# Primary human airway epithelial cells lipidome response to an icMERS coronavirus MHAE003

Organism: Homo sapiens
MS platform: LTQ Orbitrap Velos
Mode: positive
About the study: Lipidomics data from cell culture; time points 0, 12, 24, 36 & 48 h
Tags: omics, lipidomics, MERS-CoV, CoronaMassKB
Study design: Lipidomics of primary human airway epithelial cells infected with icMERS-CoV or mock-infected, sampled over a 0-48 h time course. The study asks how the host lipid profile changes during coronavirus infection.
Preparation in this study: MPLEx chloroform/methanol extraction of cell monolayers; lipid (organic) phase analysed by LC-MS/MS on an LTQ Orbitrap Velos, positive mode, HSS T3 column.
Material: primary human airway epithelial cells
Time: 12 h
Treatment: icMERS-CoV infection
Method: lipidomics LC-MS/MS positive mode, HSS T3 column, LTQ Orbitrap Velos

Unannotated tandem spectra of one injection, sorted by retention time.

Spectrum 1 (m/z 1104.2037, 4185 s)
524.7959 850
525.8639 16
552.8134 316
553.5775 13
580.8435 999
581.6119 60
1086.2666 10

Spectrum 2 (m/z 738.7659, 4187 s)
470.6885 34
486.7289 40
548.9067 33
580.9561 128
584.8279 40
592.9485 33
597.8165 36
607.0583 375
607.9114 999
612.6489 41
613.9035 33
631.9808 34
650.8303 69
654.9587 52
656.0347 40
665.0581 34
668.8694 40
674.0529 161
678.8293 58
681.0519 38
682.1561 38
683.0281 31
685.9969 106
703.9683 142
720.3539 72
721.0286 629
722.0093 95
722.9099 31

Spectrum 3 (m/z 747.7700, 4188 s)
184.1829 76
185.2190 21
425.7867 23
479.8919 25
491.6672 24
505.7201 23
552.9576 30
553.8926 62
593.9704 21
605.9313 35
606.9088 196
607.7845 29
646.0016 38
649.4629 23
687.9585 75
688.9387 22
690.0023 39
691.9454 46
701.1882 31
705.9275 116
712.0197 107
713.0081 32
716.0580 38
718.1077 22
720.1938 34
729.0591 75
730.0197 999
730.9602 147

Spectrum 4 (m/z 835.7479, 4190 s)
97.1002 33
167.0007 25
293.2879 23
420.2625 25
429.2530 33
443.2736 38
471.2994 37
485.3123 62
499.3359 40
513.3473 74
527.3602 85
530.3087 32
541.3795 91
551.0593 22
555.3923 53
569.4104 56
578.6161 35
583.4274 43
597.4411 36
611.4592 30
625.4691 31
639.4680 29
652.5969 72
667.5209 69
723.5812 940
776.5975 46
779.6439 999
817.9054 35

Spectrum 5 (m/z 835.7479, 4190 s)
497.5871 14
537.9829 11
549.9797 11
555.6206 13
563.8096 17
569.5863 18
578.7651 16
583.7211 15
597.6608 12
611.6897 19
625.7236 19
639.7672 17
653.8015 17
667.7493 19
681.7826 16
695.7598 28
709.7358 21
723.7859 97
737.9454 17
751.9760 14
776.9719 42
779.8966 999
780.9781 15
800.1106 14
800.9626 10
817.1251 41
818.0812 82
819.0061 24

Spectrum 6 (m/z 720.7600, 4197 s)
184.1735 23
227.2781 24
493.7574 30
507.6820 19
521.8258 34
535.8089 27
549.7559 18
563.8495 25
577.8072 23
579.7831 18
591.6436 21
605.8451 20
619.8529 29
633.8744 18
647.0089 18
647.9745 22
662.9746 32
663.9778 23
665.0359 20
667.8988 25
685.0195 24
685.9553 238
688.9722 18
691.1544 17
702.1051 132
703.1079 410
703.9480 999
704.5765 47

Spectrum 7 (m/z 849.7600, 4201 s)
522.7686 26
523.6903 28
547.7052 86
548.6849 351
549.6655 776
550.6530 588
551.6886 130
552.6971 96
567.5888 24
574.7991 21
575.7168 183
576.6908 582
577.6971 999
578.6948 868
579.5789 31
593.5715 39
595.6827 22
597.7900 48
602.7152 44
603.7007 119
604.7144 140
605.7428 101
606.7666 107
793.9587 82
815.1201 42
831.0585 44
832.0967 151
832.9929 698

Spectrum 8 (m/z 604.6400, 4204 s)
292.3139 59
534.7711 48
576.8821 96
585.9229 178
586.8600 999
587.7402 50

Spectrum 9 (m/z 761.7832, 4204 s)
95.0855 11
111.1162 12
114.0909 11
124.9989 19
184.0729 999
185.0765 139
187.1432 11
743.8010 10

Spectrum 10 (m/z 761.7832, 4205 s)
184.2234 529
185.2123 72
283.2458 25
464.7134 27
505.3246 36
506.2830 29
590.9443 53
591.8016 41
647.8586 55
649.0237 65
685.9945 25
688.1071 26
689.9950 26
701.9711 62
702.9980 40
704.0308 38
705.0074 37
705.9663 181
716.1157 45
717.2240 29
726.0377 117
727.0289 106
728.0507 31
730.1322 28
733.1523 27
743.0826 154
744.0361 999
745.0703 232

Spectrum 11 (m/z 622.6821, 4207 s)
283.0333 67
301.1424 235
357.3596 136
576.8645 169
592.8593 192
603.7962 40
604.8787 999
605.9050 147

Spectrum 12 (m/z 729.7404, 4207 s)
323.3652 41
365.4515 62
390.4134 67
391.4815 54
421.5050 61
477.6730 73
491.6545 65
505.7664 88
519.6814 98
533.6827 72
547.7135 81
561.8009 98
575.7734 73
589.8385 84
603.8727 72
613.9004 47
617.8467 60
627.9011 37
631.8455 61
645.8076 88
659.9020 45
669.8585 62
671.8589 69
673.8671 74
693.9490 107
710.9952 103
711.9478 999
712.8248 37

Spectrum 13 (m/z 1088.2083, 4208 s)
484.4947 90
485.5901 93
501.5390 131
526.4734 77
527.5571 144
554.6747 66
555.6522 62
580.9628 63
749.9354 194
751.8049 67
762.9722 113
847.9240 121
899.9360 68
947.2440 60
972.2872 61
1012.3544 188
1014.3553 66
1026.4534 66
1028.3456 227
1029.6180 113
1030.4331 69
1035.2511 61
1052.4067 104
1053.4114 102
1058.1764 313
1070.1895 999
1071.1312 155
1072.2240 85

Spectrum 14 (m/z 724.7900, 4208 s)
201.2452 24
479.7268 12
592.8494 15
593.8297 30
606.0704 11
606.8930 268
607.8771 447
608.9114 16
613.7852 12
627.9380 13
640.8438 12
648.0736 21
650.0170 16
666.9185 12
667.8229 26
668.9333 31
669.7852 414
670.9844 14
671.9806 21
675.9878 21
681.8647 48
682.7743 11
687.9490 17
689.0969 125
689.9771 255
706.1205 126
707.0253 999
707.9662 143

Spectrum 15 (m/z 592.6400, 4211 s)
354.5798 361
382.5688 378
574.8495 999

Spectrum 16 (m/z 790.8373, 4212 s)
184.1211 39
492.8206 49
521.8287 22
522.8541 26
553.8931 19
554.8167 28
605.7307 999
606.4615 60
649.7511 15
662.9707 14
730.1411 16
730.9581 32
732.0540 20
733.0602 32
733.9479 62
734.9360 109
744.1851 16
745.0562 17
747.0511 15
747.9980 13
748.9155 15
755.1002 30
756.0590 33
759.0443 25
763.0540 24
772.1780 167
773.0625 665
774.0071 217

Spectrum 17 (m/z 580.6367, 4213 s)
562.8779 999
563.8779 609

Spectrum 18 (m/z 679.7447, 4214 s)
95.0855 63
97.1013 47
109.1010 50
123.1166 35
259.2051 293
282.3153 51
296.3304 130
300.3252 138
323.3302 999
324.3337 610
338.3772 93
352.3925 153
353.3966 48
356.3878 97
357.3917 67
366.4062 190
422.4705 191
423.4761 54
576.6432 167
577.6492 85
590.6589 765
591.6619 363
594.6536 533
595.6574 286
608.6645 36
660.7452 177
661.6906 80
661.7522 94

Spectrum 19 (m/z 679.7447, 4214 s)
259.2627 296
590.9540 240
591.9720 162
594.9157 179
595.9241 137
623.4493 131
651.9963 86
660.9294 834
661.9330 999
662.9078 446

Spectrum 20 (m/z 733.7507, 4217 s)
156.1467 252
184.1261 160
422.7187 53
481.7904 35
509.7982 25
578.8220 130
589.5266 28
618.8732 27
619.8910 60
621.0104 84
635.9274 37
656.9316 33
673.3662 31
674.0593 32
675.0077 31
676.0681 53
676.9626 49
677.8422 500
686.9396 77
697.0017 76
697.9807 123
699.2766 44
703.0989 28
705.2827 49
706.2684 37
714.9585 459
715.9846 999
717.0059 401

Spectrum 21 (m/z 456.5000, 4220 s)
186.2320 77
206.2434 34
240.1063 33
284.1245 148
303.2206 999
304.0455 45
328.2218 50
355.3222 79
365.4491 68
371.7869 143
386.1804 35
396.4834 297
397.3992 79
398.4874 123
410.7111 574
411.3713 33

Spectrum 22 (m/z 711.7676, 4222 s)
132.1379 181
296.3304 11
562.6265 15
580.6376 999
594.6533 106

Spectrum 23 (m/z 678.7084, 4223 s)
324.3706 305
338.7291 14
355.6890 15
408.7655 23
409.6501 26
422.6920 16
424.6792 23
548.9320 12
576.9019 12
579.9329 22
585.9191 26
590.9109 88
594.9377 95
618.8601 22
619.9667 21
621.0308 19
621.8886 21
622.8456 48
632.8320 18
643.9385 33
649.0041 18
649.9879 37
651.0396 48
659.9452 617
660.9684 999
661.9120 316

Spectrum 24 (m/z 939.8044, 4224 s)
630.9193 42
633.8502 45
657.9120 44
810.0652 36
812.1057 43
827.0591 75
827.9974 68
849.2113 50
850.0929 85
852.5317 54
854.9004 89
866.2196 63
878.1979 36
880.1615 253
881.2070 160
882.1525 173
883.1599 55
884.2450 114
894.3492 39
903.1829 59
904.1794 132
905.3267 46
908.1693 44
910.3008 42
921.3069 433
922.2001 999
923.1105 152
924.2177 46

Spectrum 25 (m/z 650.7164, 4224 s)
153.1927 40
357.2122 97
632.1553 74
633.0113 478
633.9359 999

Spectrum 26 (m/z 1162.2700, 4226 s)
268.2959 11
296.3325 19
324.3599 17
325.3680 11
353.3923 11
553.6141 15
563.6277 13
564.6346 11
580.6374 524
581.6405 999
582.6435 515
609.6708 15

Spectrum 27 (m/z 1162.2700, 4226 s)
553.9501 10
580.8789 530
581.8604 999
582.8392 512
583.7128 16
609.8668 12

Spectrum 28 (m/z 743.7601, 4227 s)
225.2745 38
267.2781 44
281.3169 42
309.3188 55
365.4497 60
421.5099 60
435.5313 48
473.5075 43
505.6591 45
519.7399 56
533.7360 41
547.7429 45
561.7975 47
575.7355 55
589.7219 40
603.7787 58
617.8129 44
631.8655 39
655.8353 61
659.8693 55
683.9531 53
685.7656 77
687.8859 76
697.9851 40
707.9434 93
725.0392 78
725.9741 999
727.0159 43

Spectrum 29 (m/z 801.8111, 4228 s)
184.1772 20
531.6487 16
533.7704 15
545.6268 79
547.6926 27
548.6547 16
549.6024 53
559.5724 43
573.7770 30
581.8619 39
655.8314 25
661.8971 14
670.8717 21
701.9849 16
728.0892 47
741.9276 43
743.9640 31
745.9388 999
746.9110 31
754.0496 15
756.0406 96
760.1055 17
766.0303 57
770.0958 36
771.9255 15
774.1218 16
783.9880 673
784.9795 55

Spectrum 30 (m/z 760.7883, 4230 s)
184.1571 477
282.2917 23
431.3160 15
504.5282 29
505.3546 29
506.6610 14
522.6917 18
547.5838 17
617.9602 23
686.1466 15
686.8165 21
688.0585 25
689.0970 23
701.1290 14
702.8994 22
704.0726 18
704.9762 116
715.9574 19
718.2465 17
719.0082 22
725.0381 20
725.9940 112
728.0977 17
729.0747 26
733.0747 20
742.1257 42
743.0665 499
744.0156 999

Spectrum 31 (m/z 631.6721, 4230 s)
137.1683 22
151.1683 89
207.2345 23
291.3462 24
333.3993 24
351.4216 54
435.6648 146
445.6605 29
449.6825 85
459.7547 20
463.6860 113
477.7152 156
491.7307 79
505.7711 85
519.6948 122
529.8528 22
533.7182 62
543.8805 28
547.7672 112
557.6822 31
561.7697 138
571.7313 51
573.6162 54
574.8439 34
575.8521 84
589.8855 22
613.8224 999
614.7003 71

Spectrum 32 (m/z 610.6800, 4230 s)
296.7870 126
297.8450 111
300.7725 13
301.7712 10
352.8476 137
353.9044 177
356.8365 13
357.8956 15
591.4427 149
592.2291 999
593.1811 72

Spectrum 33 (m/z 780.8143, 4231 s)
390.4422 237
597.7551 112
656.9934 62
663.0582 52
664.1233 65
693.0071 81
698.1210 53
710.0942 75
716.1025 110
717.3356 79
718.1002 83
720.9037 73
721.8514 305
722.9000 93
724.0510 94
724.9993 202
725.9398 108
728.1022 130
733.5430 76
735.2355 72
737.9548 66
745.3340 152
746.0613 488
748.9894 57
753.0229 47
762.0048 304
763.0206 999
763.9824 471

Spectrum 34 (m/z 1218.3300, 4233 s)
296.3305 15
297.3331 11
352.3920 17
353.3961 13
591.6601 17
608.6684 509
609.6723 999
610.6759 500

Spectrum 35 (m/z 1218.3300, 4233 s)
609.0385 514
609.9128 999
610.8546 436

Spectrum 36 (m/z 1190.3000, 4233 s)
296.3303 29
297.3332 18
324.3626 13
325.3654 15
352.3948 22
353.3965 14
562.6213 10
563.6310 21
580.6379 492
581.6408 985
582.6440 440
591.6613 17
594.6522 13
595.6558 36
596.6611 20
608.6685 447
609.6722 999
610.6758 497

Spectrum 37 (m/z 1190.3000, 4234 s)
563.8820 12
580.8967 507
581.8830 975
582.8679 457
583.8241 14
594.9611 16
595.8974 31
596.9504 17
608.9448 495
609.9240 999
610.9059 534
612.0298 11

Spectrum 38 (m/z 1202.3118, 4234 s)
282.3148 105
283.3186 37
296.3303 194
297.3339 62
300.3264 28
301.3310 11
324.3598 12
338.3773 50
339.3834 15
352.3929 211
353.3964 82
356.3868 27
576.6432 56
577.6470 63
590.6589 68
591.6622 66
594.6534 958
595.6570 918
608.6684 978
609.6724 999

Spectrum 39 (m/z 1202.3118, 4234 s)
594.9492 999
595.8811 898
596.6340 69
608.9134 999
609.8854 948
610.7469 50

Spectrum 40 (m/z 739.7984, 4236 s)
132.1380 172
133.1412 26
296.3310 10
591.6625 13
608.6684 187
609.6727 999

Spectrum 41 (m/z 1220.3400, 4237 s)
296.3309 98
297.3337 121
298.3368 66
301.3265 12
302.3320 14
352.3927 92
353.3957 118
354.3994 72
355.4046 17
357.3929 14
358.3937 11
591.6616 52
592.6652 91
593.6691 49
608.6678 163
609.6721 679
610.6756 999
611.6791 636
612.6824 154

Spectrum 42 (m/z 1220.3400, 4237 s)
592.9150 12
608.9479 196
609.9340 714
610.9113 999
611.8979 656
612.9003 171

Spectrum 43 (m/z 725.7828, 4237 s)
580.8511 11
594.8810 57
595.8724 39
608.9230 999
609.8469 752
610.7299 29

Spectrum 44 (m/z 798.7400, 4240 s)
495.6541 17
496.7175 40
523.6570 271
524.6824 970
525.6575 999
526.5863 23
538.7074 10
539.7050 15
551.7446 135
552.7192 582
553.7108 726
554.7313 21
580.8649 16
581.7853 20
780.0374 12
781.1013 31
782.1201 15

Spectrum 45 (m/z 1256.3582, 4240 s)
533.6655 52
572.8517 78
603.8697 50
608.9473 594
641.7273 91
643.7205 95
649.0269 999
651.6122 130
652.8652 186
653.7438 131
665.5327 52
669.8732 181
670.8077 83
671.7507 59
683.9663 48
696.0622 98
697.9171 103
792.9990 46
888.1305 51
894.0088 69
919.4054 94
946.3950 51
994.1824 184
1028.3293 57
1140.4703 61
1168.2600 80
1196.5592 45
1238.3552 108

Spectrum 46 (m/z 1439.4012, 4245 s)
552.6714 341
627.9349 478
738.1301 340
772.3784 388
795.1313 443
808.7970 554
831.1578 412
832.1206 868
851.9692 506
852.9380 670
854.9520 919
863.9629 999
877.0894 412
877.9004 494
878.7383 357
881.1011 459
891.0759 388
1040.3173 686
1171.4926 501
1269.5842 386
1304.4962 612
1305.4844 577
1321.5800 611
1337.2545 451
1379.3484 412
1381.9153 453
1421.7919 847
1422.9548 686

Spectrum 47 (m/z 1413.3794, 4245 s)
593.1459 182
598.6549 114
609.0633 110
757.0405 64
763.0594 109
766.8683 174
774.8597 91
780.9286 84
784.8512 254
788.8406 76
799.9874 84
805.1277 999
806.1609 321
810.0609 178
810.9934 343
823.8229 73
826.9005 467
836.8251 228
838.1447 318
855.7706 73
1013.1461 83
1104.2286 62
1242.2170 97
1270.0647 190
1353.6687 80
1372.1896 158
1396.0586 353
1396.8604 85

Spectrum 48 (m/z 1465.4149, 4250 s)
405.2502 128
491.6801 141
505.8666 261
535.6868 263
565.8514 246
608.9127 824
631.8964 174
851.8751 221
858.3737 358
859.1445 875
862.1238 193
863.7190 236
879.6738 437
881.0535 152
905.8785 999
1035.2985 209
1084.0586 277
1104.4991 198
1141.4799 235
1186.4457 138
1201.8263 459
1226.4950 322
1280.4226 198
1304.6019 131
1381.3340 207
1388.8400 434
1406.6688 329
1449.7379 305

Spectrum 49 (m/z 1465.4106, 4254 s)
577.6782 552
578.7032 276
609.0930 238
609.7689 434
733.0258 291
754.0225 207
796.2800 178
833.9502 188
837.0399 218
853.0146 549
853.7783 524
856.7715 182
862.9750 931
869.1122 186
871.0298 401
874.0089 148
878.1188 337
878.9027 409
887.6984 382
904.9724 262
905.8799 330
960.8395 197
1045.3849 330
1179.7333 311
1262.5718 183
1349.9303 176
1437.6533 325
1447.6646 999

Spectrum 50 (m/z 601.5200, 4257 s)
161.1474 185
171.1760 61
261.2145 62
264.0916 65
265.9714 167
320.2245 112
347.4010 236
351.7304 69
369.4165 80
429.6969 84
433.6723 151
474.8245 61
490.1711 69
503.7218 169
509.7916 333
511.5771 101
527.7751 832
545.8100 999
578.4740 80
583.7706 302

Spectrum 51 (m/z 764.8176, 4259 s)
242.2989 16
608.8715 125
609.8510 17
619.2806 26
633.9745 24
638.7698 17
640.8901 16
652.0212 20
652.9814 18
662.8925 22
667.9850 24
688.9896 38
690.0459 103
702.0656 33
704.0814 26
704.8624 29
708.9445 24
709.9304 38
712.0608 158
715.9777 18
720.8595 18
729.2111 35
729.9861 445
730.9955 36
734.9078 16
746.3054 64
747.0387 361
748.0201 999
